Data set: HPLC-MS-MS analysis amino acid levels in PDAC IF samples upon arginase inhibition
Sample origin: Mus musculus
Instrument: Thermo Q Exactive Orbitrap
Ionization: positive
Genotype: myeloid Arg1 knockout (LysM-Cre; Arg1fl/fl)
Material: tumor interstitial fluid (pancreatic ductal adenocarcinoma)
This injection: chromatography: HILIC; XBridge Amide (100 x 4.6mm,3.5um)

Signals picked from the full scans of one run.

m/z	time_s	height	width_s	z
116.0898	711	4.5e4	43	-
229.0946	711	4.4e4	18	-
93.0991	711	4.0e4	29	-
153.0654	711	3.5e4	47	-
121.0940	713	6.9e5	38	-
140.1167	713	2.5e5	21	-
140.1670	713	2.2e5	25	-
123.0907	713	7.8e4	25	-
139.3414	713	4.2e4	25	-
184.0970	713	4.1e4	21	-
77.0269	713	4.0e4	24	-
256.0120	713	3.1e4	21	-
212.1603	713	2.9e4	13	-
133.1050	714	2.1e5	13	-
199.1425	714	1.2e5	24	-
91.0834	714	6.3e4	28	-
130.0897	714	6.3e4	30	-
140.2225	714	5.5e4	19	-
122.1443	714	4.4e4	22	-
122.7158	714	4.1e4	15	-
140.0709	714	4.1e4	37	-
433.3301	714	3.7e4	117	-
174.1233	714	3.5e4	15	-
138.1158	714	3.1e4	23	-
193.1313	714	3.1e4	16	-
139.1231	714	2.9e4	13	-
70.0651	715	3.6e5	55	-
140.1258	715	2.0e5	24	-
147.1057	715	1.2e5	13	-
140.8838	715	1.2e5	13	-
139.3382	715	1.2e5	9	-
140.1296	715	9.6e4	13	-
140.1337	715	5.0e4	24	-
121.4580	715	4.1e4	19	-
255.0578	715	3.5e4	25	-
132.1214	715	2.9e4	18	-
75.0570	717	2.8e5	93	-
286.2129	717	1.5e5	25	-
122.1005	717	1.1e5	41	-
140.1199	717	1.1e5	28	-
358.1837	717	8.6e4	28	-
133.1332	717	8.6e4	21	-
368.1922	717	7.4e4	30	-
140.0526	717	6.5e4	12	-
115.0631	717	3.2e4	140	-
140.0882	718	2.5e5	15	-
185.1180	718	1.9e5	10	-
140.0510	718	1.7e5	22	-
122.1096	718	9.9e4	19	-
104.0867	718	7.2e4	38	-
301.1686	718	6.3e4	28	-
140.1306	718	6.0e4	35	-
247.1778	718	5.8e4	19	-
248.1859	718	5.4e4	17	-
485.3068	718	4.8e4	19	-
147.0920	718	4.4e4	33	-
324.2270	718	4.2e4	19	-
260.0577	718	3.9e4	43	-
129.0546	718	3.2e4	52	-
282.0410	718	3.0e4	7	-
211.2729	720	1.1e5	81	-
155.1328	720	7.9e4	21	-
185.1147	720	7.8e4	21	-
243.1574	720	6.6e4	12	-
139.9929	720	4.6e4	21	-
175.0382	720	4.3e4	30	-
139.1231	720	3.4e4	12	-
185.0590	720	2.9e4	13	-
138.0484	720	2.8e4	16	-
154.1234	721	7.0e5	30	-
184.1297	721	3.8e5	33	-
175.1124	721	2.0e5	36	-
175.1260	721	1.6e5	25	-
207.0504	721	1.3e5	24	-
187.1309	721	1.1e5	34	-
191.0764	721	1.1e5	30	-
330.1777	721	9.2e4	28	-
158.0924	721	8.9e4	33	-
175.1084	721	8.1e4	30	-
294.2270	721	6.2e4	23	-
185.2147	721	4.8e4	10	-
338.1919	721	4.6e4	21	-
175.1992	721	4.6e4	27	-
147.0841	721	4.2e4	9	-
463.2602	721	4.2e4	19	-
147.0503	721	3.7e4	24	-
176.1160	723	3.0e5	22	-
185.1186	723	2.3e5	22	-
175.1108	723	2.1e5	31	-
147.1065	723	1.8e5	10	-
136.1000	723	1.0e5	33	-
155.1191	723	6.4e4	25	-
190.1563	723	6.1e4	27	-
147.0782	723	6.1e4	22	-
199.0907	723	5.4e4	34	-
101.1072	723	4.8e4	33	-
349.2299	723	4.8e4	18	-
288.1314	723	4.1e4	33	-
147.1747	723	3.8e4	33	-
223.0241	723	3.1e4	27	-
314.2186	723	3.0e4	9	-
197.1005	724	3.1e5	34	-
133.1051	724	2.0e5	19	-
137.1163	724	9.4e4	30	-
179.1282	726	6.8e4	22	-
147.1205	726	6.6e4	31	-
215.0644	726	5.4e4	22	-
89.0911	726	3.3e4	27	-
223.0827	727	3.0e5	34	-
147.1186	727	1.8e5	28	-
175.1268	727	1.8e5	24	-
148.1096	727	1.7e5	31	-
147.1174	727	1.5e5	28	-
154.1297	727	1.5e5	24	-
189.1683	727	7.7e4	19	-
130.0912	727	6.1e4	28	-
122.0717	727	4.3e4	12	-
147.1326	727	4.3e4	21	-
207.1087	729	3.3e5	34	-
213.0744	729	2.6e5	36	-
359.2382	729	1.0e5	21	-
245.0805	729	9.7e4	31	-
167.1032	729	7.3e4	34	-
286.1069	729	5.3e4	21	-
146.1708	729	4.7e4	26	-
177.1089	729	4.6e4	25	-
157.1307	729	4.3e4	25	-
225.0809	729	3.8e4	19	-
73.0760	729	2.9e4	12	-
123.0551	730	8.2e5	16	-
84.0807	730	4.6e5	47	1
90.0945	730	1.5e5	42	-
169.0942	730	8.4e4	30	-
253.0946	730	4.2e4	36	-
144.1379	730	3.5e4	22	-
130.0971	732	9.2e4	18	-
175.1290	732	7.8e4	23	-
185.1553	732	4.0e4	22	-
235.0563	732	3.9e4	28	-
126.0912	732	3.9e4	33	-
143.1176	732	3.8e4	37	-
163.1073	732	3.7e4	30	-
416.3720	732	2.9e4	14	-
185.1380	733	8.5e4	33	-
199.0008	733	4.7e4	49	-
185.2138	733	3.8e4	29	-
177.1189	733	3.5e4	17	-
218.9428	733	3.1e4	47	-
173.0210	733	3.1e4	41	-
185.1338	735	1.8e5	25	-
189.1667	735	7.0e4	22	-
80.0494	735	6.1e4	69	-
130.0810	735	4.5e4	18	-
146.1697	735	4.4e4	15	-
304.0314	735	4.3e4	36	-
99.0916	736	3.2e4	30	-
369.2486	741	4.9e5	24	-
185.1198	741	1.4e5	9	-
161.1353	741	3.0e4	21	-
191.1644	741	2.9e4	15	-
426.2701	742	3.5e4	21	-
162.1255	742	3.0e4	11	-
144.1017	744	1.2e5	36	-
370.2522	747	9.2e4	23	-
337.1446	748	4.1e4	34	-
346.3308	750	1.9e5	53	-
258.1097	750	2.8e4	20	-
325.1599	751	1.9e5	24	1
147.0781	753	5.5e4	17	-
80.9478	757	1.7e5	29	-
82.9448	757	5.6e4	12	-
122.0797	759	5.5e4	27	-
146.1589	759	4.0e4	15	-
347.3341	763	4.9e4	49	-
122.0868	765	8.8e4	9	-
117.1134	766	1.5e5	59	-
122.0891	766	4.1e4	12	-
175.1439	771	8.4e5	30	1
140.1033	771	7.5e4	11	-
139.1226	771	3.8e4	49	-
351.1573	773	3.8e4	96	-
122.1008	777	2.9e4	12	-
81.0447	783	7.1e5	15	-
123.0552	786	6.8e5	20	-
251.1994	786	3.8e4	37	-
146.1601	786	3.3e4	37	-
140.1430	789	2.9e4	50	-
298.1868	799	1.2e5	34	1
119.1179	800	2.9e4	20	-
206.1516	803	3.2e5	18	2
123.0552	805	6.2e5	9	-
159.1489	805	1.1e5	40	-
146.1589	806	6.1e4	48	-
210.1962	806	4.0e4	66	-
444.3311	806	4.0e4	38	-
346.3308	811	2.9e5	37	-
286.2485	817	2.1e5	35	1
347.3342	817	5.7e4	37	-
372.3464	817	4.4e4	35	-
123.0552	818	6.9e5	20	-
